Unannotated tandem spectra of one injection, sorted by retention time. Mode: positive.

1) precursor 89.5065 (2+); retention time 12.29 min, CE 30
[113.9635, 100],[87.0040, 73],[131.9740, 53],[72.9375, 24],[98.5119, 20],[154.9901, 15],[108.9582, 11],[96.0092, 9],[77.9990, 7],[55.9350, 5],[115.9638, 4],[75.4964, 3],[89.5066, 3],[110.0198, 3]

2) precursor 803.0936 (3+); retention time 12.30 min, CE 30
[193.0493, 100],[302.0784, 95],[206.0573, 66],[237.0757, 50],[177.1119, 40],[302.5801, 35],[621.1599, 34],[385.0914, 32],[577.1339, 25],[184.0442, 20],[429.1174, 19],[221.1381, 18],[281.1019, 16],[206.5591, 15],[803.0965, 15],[622.1641, 12],[665.1870, 12],[325.1284, 12],[194.0528, 11],[356.2663, 11],[791.7495, 11],[280.0650, 11],[199.1250, 10],[355.2634, 10],[797.7540, 9],[791.4178, 8],[578.1373, 8],[473.1432, 8],[386.0938, 7],[175.0964, 7],[398.1000, 7],[303.0820, 7],[219.0646, 6],[709.2122, 6],[238.0783, 6],[792.0823, 6]

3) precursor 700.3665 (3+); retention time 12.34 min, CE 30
[302.0785, 100],[193.0493, 94],[237.0756, 78],[206.0572, 56],[149.0233, 55],[302.5801, 32],[177.1119, 32],[385.0915, 31],[665.1862, 29],[429.1180, 28],[184.0440, 22],[621.1604, 19],[473.1438, 17],[577.1341, 16],[221.1384, 16],[280.0651, 15],[206.5589, 14],[281.1017, 13],[666.1899, 8],[238.0787, 8],[194.0528, 8],[162.0311, 7],[325.1285, 7],[303.0816, 7],[199.1252, 7],[243.1510, 7],[398.1000, 7],[430.1209, 6],[386.0949, 6],[946.0179, 6],[219.0650, 5],[359.0766, 5],[411.1082, 5],[146.0937, 5],[578.1375, 5],[184.5460, 5]

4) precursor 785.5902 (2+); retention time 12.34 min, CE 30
[133.0857, 100],[193.0493, 83],[206.0572, 62],[149.0233, 52],[110.0361, 50],[302.0782, 48],[177.1119, 45],[237.0755, 37],[184.0441, 26],[385.0913, 23],[117.0909, 18],[206.5586, 18],[124.0805, 16],[221.1379, 15],[429.1180, 15],[302.5800, 15],[281.1020, 14],[357.2789, 14],[398.0998, 13],[131.0700, 13],[199.1250, 10],[146.0937, 10],[162.0308, 10],[113.0595, 9],[168.1067, 9],[194.0529, 9],[325.1275, 8],[175.0961, 8],[280.0648, 7],[155.0996, 7],[577.1334, 7],[184.5459, 6],[207.0646, 6],[134.0891, 6],[190.1201, 6],[386.0940, 6]

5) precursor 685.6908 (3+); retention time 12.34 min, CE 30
[302.0784, 100],[193.0493, 58],[206.0573, 51],[149.0233, 32],[302.5800, 27],[177.1120, 25],[237.0755, 23],[385.0913, 20],[184.0439, 17],[221.1383, 12],[577.1337, 12],[429.1177, 11],[280.0650, 10],[206.5591, 10],[281.1015, 9],[621.1604, 8],[398.0996, 6],[303.0812, 6],[665.1818, 6],[199.1252, 5],[162.0310, 5],[473.1427, 5],[194.0530, 5],[923.5016, 5],[325.1283, 5],[243.1514, 4],[610.3334, 4],[609.9973, 4],[251.6640, 4],[280.5671, 4],[238.0795, 4],[709.2090, 4],[219.0656, 4],[369.1556, 4],[184.5456, 3],[175.0963, 3]

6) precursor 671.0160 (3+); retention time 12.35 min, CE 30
[302.0784, 100],[193.0493, 58],[206.0572, 50],[149.0233, 35],[302.5802, 34],[177.1119, 26],[385.0913, 20],[184.0441, 19],[237.0756, 19],[206.5591, 13],[280.0652, 13],[281.1015, 11],[577.1330, 10],[221.1382, 10],[429.1179, 10],[399.1061, 8],[303.0818, 8],[621.1613, 8],[194.0527, 7],[325.1282, 6],[398.0988, 6],[199.1252, 6],[162.0312, 5],[665.1837, 5],[243.1513, 4],[473.1440, 4],[146.0937, 4],[280.5672, 4],[207.0640, 4],[251.6642, 4],[386.0967, 4],[411.1070, 4],[219.0647, 4],[155.0988, 4],[184.5457, 4],[398.6006, 4]

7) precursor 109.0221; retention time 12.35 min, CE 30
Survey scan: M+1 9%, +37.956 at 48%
[97.4248, 100],[103.7075, 14]

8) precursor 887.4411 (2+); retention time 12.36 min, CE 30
[193.0494, 100],[149.0233, 83],[302.0785, 79],[133.0857, 76],[621.1599, 51],[206.0573, 48],[237.0758, 40],[577.1339, 39],[385.0916, 32],[177.1119, 29],[887.4415, 24],[302.5802, 23],[429.1176, 17],[184.0441, 17],[665.1860, 15],[622.1642, 15],[221.1387, 13],[281.1017, 13],[194.0529, 12],[578.1378, 12],[879.4297, 11],[280.0653, 11],[870.4238, 10],[206.5589, 9],[709.2131, 9],[878.9337, 9],[869.9267, 8],[386.0945, 7],[162.0307, 6],[131.0703, 6],[219.0647, 6],[341.0654, 6],[124.0805, 6],[1136.7007, 6],[666.1897, 6],[325.1290, 6]

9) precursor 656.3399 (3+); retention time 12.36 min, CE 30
[302.0787, 100],[193.0495, 59],[206.0574, 53],[149.0233, 34],[302.5802, 30],[177.1120, 28],[237.0758, 22],[184.0442, 22],[385.0914, 21],[280.0657, 14],[221.1386, 13],[429.1168, 12],[577.1326, 11],[206.5593, 11],[281.1016, 10],[162.0311, 9],[398.1001, 8],[621.1616, 7],[325.1283, 6],[199.1246, 6],[473.1441, 6],[194.0523, 5],[398.6030, 5],[303.0823, 4],[243.1516, 4],[399.1062, 4],[219.0647, 4],[386.0946, 4],[341.0652, 4],[146.0937, 4],[280.5666, 4],[265.1632, 4],[665.1855, 4],[578.1385, 4],[175.0964, 4],[155.0989, 4]

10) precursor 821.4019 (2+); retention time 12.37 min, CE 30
[193.0495, 100],[133.0858, 81],[149.0234, 79],[302.0786, 72],[621.1602, 51],[206.0574, 43],[237.0757, 42],[177.1120, 36],[577.1333, 32],[385.0918, 27],[302.5803, 21],[429.1177, 17],[184.0440, 17],[665.1879, 16],[221.1382, 15],[622.1633, 14],[821.4027, 14],[803.8848, 13],[281.1017, 12],[804.3842, 12],[280.0653, 12],[1004.6205, 11],[117.0908, 10],[709.2122, 9],[813.3913, 9],[578.1382, 9],[194.0528, 8],[206.5588, 8],[812.8927, 7],[398.0985, 7],[131.0702, 7],[325.1282, 7],[124.0805, 6],[341.0653, 6],[386.0945, 6],[175.0962, 6]

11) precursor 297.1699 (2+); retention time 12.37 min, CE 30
[166.0862, 100],[180.1017, 84],[126.0912, 46],[154.0756, 41],[234.6283, 36],[131.0728, 23],[125.0835, 17],[124.0756, 14],[343.1652, 13],[344.1724, 13],[303.1700, 13],[235.1298, 10],[172.0861, 9],[167.0897, 8],[181.1052, 7],[164.0705, 7],[154.5772, 7],[291.1706, 5],[271.1441, 5],[138.0912, 4],[110.0601, 4],[163.0809, 4],[179.0940, 3],[131.5746, 3]

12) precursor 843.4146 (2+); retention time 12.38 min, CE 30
[302.0786, 100],[193.0494, 85],[133.0858, 74],[149.0234, 67],[206.0574, 45],[302.5802, 31],[237.0758, 31],[621.1605, 31],[177.1121, 29],[385.0917, 28],[577.1345, 26],[184.0442, 14],[429.1176, 14],[665.1857, 14],[843.4125, 13],[281.1023, 13],[280.0651, 13],[221.1387, 12],[206.5594, 11],[835.4055, 10],[117.0909, 9],[194.0529, 9],[834.9044, 8],[162.0310, 8],[622.1630, 8],[709.2134, 7],[325.1283, 7],[131.0700, 6],[219.0653, 6],[473.1437, 6],[124.0805, 6],[578.1414, 6],[826.3910, 6],[627.7793, 5],[398.0975, 5],[605.7656, 5]

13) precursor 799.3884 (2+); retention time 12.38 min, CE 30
[193.0495, 100],[302.0786, 89],[133.0858, 77],[149.0233, 76],[206.0574, 48],[621.1598, 39],[237.0757, 35],[110.0362, 35],[385.0916, 30],[177.1121, 28],[577.1337, 26],[302.5804, 25],[184.0443, 19],[429.1174, 16],[280.0654, 15],[281.1021, 14],[665.1859, 13],[221.1385, 12],[622.1630, 10],[206.5587, 10],[799.3887, 10],[781.8710, 9],[194.0528, 9],[117.0910, 9],[791.3764, 8],[131.0703, 8],[782.3748, 8],[790.8765, 7],[578.1368, 7],[219.0648, 7],[162.0312, 7],[709.2110, 7],[325.1288, 7],[473.1432, 6],[411.1091, 6],[386.0945, 6]

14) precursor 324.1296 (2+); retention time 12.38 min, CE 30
[180.1017, 100],[363.1000, 33],[303.1702, 24],[345.0896, 17],[124.0756, 13],[319.1106, 12],[181.1052, 8],[166.0862, 8],[386.1161, 7],[303.0789, 6],[364.1028, 6],[304.1734, 4],[291.0792, 4],[346.0923, 3]

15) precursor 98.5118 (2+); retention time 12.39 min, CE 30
[72.9376, 100],[57.9353, 84],[113.9637, 80],[87.0040, 73],[56.9428, 44],[131.9740, 33],[81.0700, 31],[90.9478, 28],[88.0041, 22],[98.5121, 20],[116.9718, 18],[55.9349, 15],[115.9635, 13],[108.9585, 10],[154.9895, 10],[97.0093, 9],[77.9990, 8],[55.0548, 8],[96.0093, 8],[84.0062, 8],[140.7751, 7],[71.9299, 7],[79.0544, 7],[123.6467, 7],[90.7905, 7],[52.1523, 7],[71.0495, 6]

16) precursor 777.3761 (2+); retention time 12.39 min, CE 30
[302.0784, 100],[193.0494, 88],[133.0858, 71],[149.0233, 67],[206.0573, 52],[237.0756, 31],[302.5802, 30],[110.0361, 30],[177.1120, 28],[385.0914, 25],[621.1602, 23],[577.1343, 22],[184.0441, 21],[280.0653, 17],[429.1176, 14],[281.1020, 13],[206.5590, 12],[221.1383, 11],[117.0908, 9],[665.1874, 9],[398.0993, 8],[194.0529, 8],[760.3580, 8],[124.0804, 7],[769.3694, 7],[162.0312, 7],[219.0649, 7],[622.1638, 7],[578.1366, 7],[325.1278, 7],[150.0268, 6],[341.0659, 6],[131.0703, 6],[386.0944, 6],[768.8635, 6],[777.3766, 5]

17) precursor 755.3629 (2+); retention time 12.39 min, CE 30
[302.0785, 100],[193.0494, 81],[133.0857, 72],[149.0233, 57],[206.0573, 54],[110.0361, 32],[237.0757, 31],[302.5801, 30],[177.1120, 28],[621.1595, 27],[385.0915, 24],[577.1338, 22],[184.0442, 18],[429.1176, 16],[281.1015, 13],[221.1383, 12],[280.0652, 12],[665.1858, 10],[737.8452, 10],[117.0909, 10],[206.5592, 10],[738.3452, 8],[746.8524, 8],[194.0527, 8],[583.7546, 8],[398.0992, 7],[325.1276, 7],[622.1641, 6],[649.7935, 6],[605.7660, 6],[627.7796, 6],[131.0700, 6],[578.1362, 6],[709.2123, 6],[872.5376, 6],[473.1440, 5]

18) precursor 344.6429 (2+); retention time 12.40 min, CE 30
[180.1015, 100],[363.0996, 52],[303.1699, 44],[319.1100, 13],[124.0755, 12],[386.1158, 10],[181.1050, 9],[166.0860, 8],[364.1026, 8],[303.0789, 7],[304.1732, 7],[324.1302, 4],[291.0788, 4],[325.1302, 4]

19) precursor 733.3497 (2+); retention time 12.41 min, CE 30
[302.0783, 100],[193.0493, 68],[133.0857, 68],[206.0573, 46],[149.0232, 46],[110.0361, 27],[177.1119, 27],[302.5800, 26],[237.0755, 25],[385.0912, 20],[184.0440, 17],[577.1334, 17],[621.1596, 17],[280.0647, 12],[281.1016, 11],[221.1382, 10],[429.1175, 10],[398.0997, 9],[206.5590, 8],[117.0909, 8],[605.7685, 8],[102.0674, 8],[724.8383, 8],[583.7538, 7],[665.1857, 7],[627.7812, 6],[716.3315, 6],[131.0701, 6],[325.1285, 6],[162.0310, 6],[124.0801, 5],[194.0526, 5],[725.3382, 5],[473.1433, 5],[561.7401, 5],[398.6021, 5]

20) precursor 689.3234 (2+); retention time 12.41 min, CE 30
[302.0783, 100],[193.0493, 78],[133.0857, 56],[149.0232, 50],[206.0571, 49],[237.0756, 28],[302.5798, 25],[110.0361, 23],[385.0912, 22],[177.1118, 20],[184.0440, 17],[621.1594, 17],[577.1336, 15],[429.1176, 12],[280.0652, 11],[206.5588, 9],[583.7538, 9],[281.1018, 9],[605.0364, 8],[671.8062, 8],[649.0634, 8],[561.7408, 7],[221.1385, 7],[672.3039, 7],[605.7659, 7],[665.1845, 6],[102.0674, 6],[539.7262, 6],[117.0908, 6],[517.7144, 6],[194.0530, 5],[398.0990, 5],[680.8119, 5],[162.0309, 5],[627.7808, 5],[325.1276, 5]

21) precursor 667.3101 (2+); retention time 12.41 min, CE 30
[302.0783, 100],[193.0492, 81],[133.0856, 55],[206.0572, 49],[149.0232, 48],[237.0755, 33],[385.0909, 27],[302.5798, 26],[110.0360, 24],[177.1119, 21],[184.0440, 19],[621.1584, 16],[577.1332, 16],[280.0649, 14],[429.1173, 14],[561.7408, 11],[206.5588, 11],[281.1018, 9],[649.7932, 9],[539.7273, 9],[583.7529, 9],[665.1860, 8],[221.1381, 7],[102.0673, 7],[517.7137, 7],[553.7778, 7],[117.0908, 7],[194.0526, 7],[650.2923, 6],[398.0994, 5],[622.1625, 5],[162.0311, 5],[325.1285, 5],[124.0805, 5],[399.1045, 5],[289.0698, 5]

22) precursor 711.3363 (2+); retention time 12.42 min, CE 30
[302.0784, 100],[133.0857, 74],[193.0493, 67],[206.0574, 49],[149.0232, 45],[110.0361, 33],[177.1120, 30],[302.5800, 26],[237.0755, 24],[385.0912, 19],[184.0439, 18],[577.1330, 15],[621.1589, 14],[281.1018, 13],[280.0652, 12],[398.0991, 12],[429.1175, 12],[221.1383, 11],[206.5591, 10],[117.0910, 10],[124.0805, 9],[102.0675, 9],[583.7538, 8],[665.1854, 7],[605.7663, 7],[539.7274, 7],[194.0527, 7],[325.1282, 7],[199.1254, 6],[702.8219, 6],[399.1045, 6],[131.0702, 6],[162.0307, 6],[694.3134, 6],[103.0388, 6],[561.7421, 6]

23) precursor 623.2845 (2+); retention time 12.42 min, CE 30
[302.0785, 100],[193.0494, 46],[89.0597, 41],[206.0574, 31],[149.0233, 31],[133.0858, 28],[302.5803, 25],[237.0758, 14],[280.0653, 13],[385.0918, 12],[110.0361, 12],[517.7144, 10],[577.1340, 10],[177.1120, 9],[184.0440, 9],[87.0441, 8],[429.1174, 8],[539.7289, 8],[495.7019, 8],[621.1589, 7],[509.2010, 6],[194.0526, 6],[281.1019, 6],[487.1895, 6],[206.5593, 5],[465.1747, 5],[150.0267, 5],[665.1874, 5],[518.2175, 4],[579.1367, 4],[473.6894, 4],[443.1620, 4],[531.2129, 4],[325.1278, 3],[303.0822, 3],[540.2310, 3]

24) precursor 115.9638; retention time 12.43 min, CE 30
[97.4232, 100],[64.2569, 21]

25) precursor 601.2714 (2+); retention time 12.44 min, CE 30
[302.0782, 100],[89.0596, 44],[133.0857, 28],[206.0572, 25],[193.0492, 24],[302.5799, 24],[149.0232, 20],[110.0361, 12],[280.0652, 12],[87.0440, 12],[465.1761, 10],[184.0440, 9],[495.7008, 9],[177.1119, 9],[577.1332, 8],[473.6871, 8],[385.0914, 7],[487.1887, 6],[237.0754, 6],[206.5594, 6],[517.7134, 6],[443.1617, 5],[281.1020, 4],[101.0597, 4],[117.0907, 4],[621.1609, 4],[465.6778, 4],[665.1847, 4],[303.0813, 3],[474.1911, 3],[451.6746, 3],[421.1480, 3]

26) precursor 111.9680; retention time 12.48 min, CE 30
[69.3958, 100],[97.4251, 83],[66.7123, 60],[95.5989, 56],[51.8907, 49],[104.4293, 49],[77.3027, 46]

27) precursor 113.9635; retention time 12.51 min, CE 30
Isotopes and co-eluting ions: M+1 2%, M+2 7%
[82.5234, 100],[85.0081, 99],[62.5055, 97],[56.3507, 96],[74.2930, 95],[53.8328, 95]

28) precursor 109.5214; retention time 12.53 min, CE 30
[70.2073, 100],[107.6807, 85],[66.5541, 69],[56.4262, 65]

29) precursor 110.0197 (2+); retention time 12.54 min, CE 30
[68.5352, 100],[97.4262, 48],[78.4337, 26],[108.4257, 25],[76.9244, 24],[73.7705, 24],[71.4293, 23]

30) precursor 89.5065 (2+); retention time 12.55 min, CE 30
[113.9635, 100],[87.0040, 69],[131.9739, 50],[72.9374, 25],[98.5118, 19],[154.9899, 14],[108.9581, 11],[96.0091, 8],[77.9989, 6],[115.9638, 5],[55.9349, 5],[75.4963, 3],[87.5057, 3],[88.0041, 3]

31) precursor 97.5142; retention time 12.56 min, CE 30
[72.9375, 100],[56.9428, 44],[55.9350, 43],[90.9476, 35],[87.0041, 18],[57.9353, 6],[96.0089, 4],[70.0654, 4],[77.9989, 4]

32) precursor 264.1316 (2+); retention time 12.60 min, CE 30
[214.1001, 100],[225.6080, 96],[223.1053, 91],[113.9635, 82],[234.6134, 63],[131.9740, 39],[214.6016, 32],[246.1211, 29],[205.0947, 29],[337.2521, 28],[269.1895, 26],[223.6069, 26],[226.1096, 25],[95.0853, 24],[72.9375, 20],[343.1354, 18],[159.1166, 16],[216.6029, 16],[232.1096, 16],[57.0705, 16],[235.1148, 16],[243.6182, 14],[154.9899, 12],[109.1011, 12],[241.1154, 12],[105.0699, 11],[255.1270, 10],[81.0700, 10],[83.0856, 10],[205.5953, 10],[319.2430, 9],[90.9477, 9],[67.0547, 9],[115.9637, 8],[237.1159, 8],[196.0891, 8]

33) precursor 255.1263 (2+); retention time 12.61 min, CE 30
[214.1001, 100],[223.1055, 96],[113.9636, 80],[234.6136, 75],[225.6081, 53],[95.0854, 47],[131.9741, 41],[205.0949, 32],[109.1012, 28],[214.6019, 26],[223.6072, 23],[159.1168, 23],[154.9901, 22],[246.1215, 21],[81.0701, 20],[105.0698, 20],[72.9376, 20],[83.0857, 19],[235.1151, 19],[337.2527, 18],[226.1096, 16],[93.0698, 15],[269.1898, 15],[107.0853, 13],[57.0704, 12],[232.1098, 12],[67.0547, 12],[343.1361, 11],[55.0548, 11],[186.5658, 10],[133.1012, 10],[216.6031, 10],[161.1325, 10],[121.1011, 10],[119.0853, 9],[145.1011, 9]

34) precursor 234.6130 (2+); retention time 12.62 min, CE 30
[214.1000, 100],[223.1055, 98],[225.6084, 43],[95.0854, 42],[205.0949, 38],[234.6132, 33],[223.6073, 26],[214.6016, 25],[113.9637, 24],[269.1892, 19],[109.1012, 18],[81.0701, 17],[196.0890, 16],[226.1098, 15],[105.0698, 14],[131.9743, 13],[83.0857, 12],[205.5967, 11],[90.9474, 11],[232.1116, 11],[72.9376, 11],[119.0855, 10],[67.0546, 9],[93.0699, 9],[55.0548, 9],[107.0856, 9],[133.1013, 8],[216.6030, 8],[159.1171, 8],[195.0924, 8],[204.0874, 8],[57.0705, 8],[159.0104, 8],[147.1167, 7],[70.9585, 7],[246.1210, 7]

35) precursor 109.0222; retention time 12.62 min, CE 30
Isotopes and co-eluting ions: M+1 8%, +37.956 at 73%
[97.4217, 100],[75.3899, 22],[73.5921, 18],[64.5004, 17],[51.5073, 17],[76.5538, 17]

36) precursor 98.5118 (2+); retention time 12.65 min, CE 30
[72.9374, 100],[57.9354, 83],[113.9635, 68],[56.9428, 61],[87.0040, 46],[81.0700, 42],[90.9475, 31],[131.9739, 22],[116.9715, 21],[68.3019, 21],[55.9349, 18],[68.2981, 17],[115.9636, 14],[97.0094, 13],[88.0041, 12],[96.0096, 11],[124.7539, 8],[98.5118, 8],[129.6708, 8],[82.7269, 8],[168.9925, 8],[112.8250, 7],[100.4477, 7],[69.3626, 7],[156.5379, 7],[91.9146, 7]

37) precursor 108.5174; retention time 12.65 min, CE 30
[67.8417, 100],[97.4218, 47],[84.5838, 13]

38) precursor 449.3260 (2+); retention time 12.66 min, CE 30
[117.0907, 100],[89.0597, 40],[175.1323, 32],[133.0856, 28],[87.0442, 21],[648.4481, 19],[68.6336, 18],[706.4933, 15],[177.1121, 13],[97.4225, 12],[283.1755, 11],[771.9750, 11],[233.1752, 11],[133.0647, 11],[101.0596, 11],[115.0755, 10],[590.4052, 7],[193.0496, 7],[81.0697, 7],[136.9696, 7],[862.3971, 7],[118.0940, 6],[78.4390, 6],[170.1863, 6],[495.4768, 6],[82.6998, 6],[115.7181, 5],[86.6737, 5]

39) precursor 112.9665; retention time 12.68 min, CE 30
[68.1496, 100],[97.4257, 37],[97.4204, 24],[81.7950, 18],[50.2515, 18],[104.2474, 17]

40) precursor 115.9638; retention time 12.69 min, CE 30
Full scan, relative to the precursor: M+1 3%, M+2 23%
[97.4228, 100],[68.7300, 70],[101.1205, 44],[74.8985, 38],[51.9458, 38],[108.1845, 38],[78.8583, 37]

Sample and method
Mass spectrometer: Thermo Scientific Q Exactive Plus
